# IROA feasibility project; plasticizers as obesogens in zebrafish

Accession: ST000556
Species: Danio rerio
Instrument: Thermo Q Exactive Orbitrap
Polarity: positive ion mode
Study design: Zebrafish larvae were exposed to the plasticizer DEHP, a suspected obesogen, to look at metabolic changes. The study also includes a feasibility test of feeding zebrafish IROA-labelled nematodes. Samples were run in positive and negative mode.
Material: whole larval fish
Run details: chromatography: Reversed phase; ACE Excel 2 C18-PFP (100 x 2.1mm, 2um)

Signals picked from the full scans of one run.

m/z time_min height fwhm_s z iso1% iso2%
93.065 0.72 5.3e4 2 - - -
186.999 0.72 3.3e5 2 - - -
265.022 0.72 2.8e5 2 - - -
168.006 0.72 1.6e5 2 - - -
129.055 0.72 1.5e5 3 - - -
270.118 0.72 1.0e5 2 - - -
316.994 0.72 8.9e4 2 - - -
177.086 0.72 5.8e4 3 - - -
179.514 0.72 5.7e4 2 - - -
75.031 0.72 5.2e4 5 - - -
163.060 0.73 2.2e5 2 - - -
285.118 0.73 2.1e5 2 1 6 -
220.092 0.73 9.3e4 3 - - -
187.058 0.73 7.2e4 2 - - -
159.001 0.73 6.9e4 2 - - -
140.539 0.73 6.5e4 1 - - -
131.027 0.73 5.6e4 2 - - -
183.086 0.73 4.6e4 2 - - -
130.526 0.73 3.8e5 2 - - -
151.039 0.73 2.6e5 2 2 17 -
148.536 0.73 2.4e5 2 - - -
200.043 0.73 2.3e5 1 2 15 -
140.033 0.73 1.6e5 2 - - -
128.023 0.73 1.3e5 2 - - -
152.037 0.73 9.8e4 2 - - -
119.018 0.73 9.3e4 2 - - -
280.995 0.73 8.1e4 2 - - -
150.038 0.73 7.4e4 3 - - -
79.520 0.73 7.3e4 2 - - -
115.050 0.73 6.3e4 7 - - -
160.044 0.73 5.8e4 2 - - -
247.057 0.73 5.3e4 2 - - -
287.063 0.73 5.2e4 2 - - -
152.046 0.73 4.7e4 2 - - -
85.028 0.74 3.7e5 3 - - -
138.512 0.74 5.6e4 1 - - -
119.045 0.74 6.6e4 3 - - -
167.092 0.74 6.1e4 2 - - -
214.091 0.74 5.7e4 3 - - -
121.520 0.74 5.1e4 2 - - -
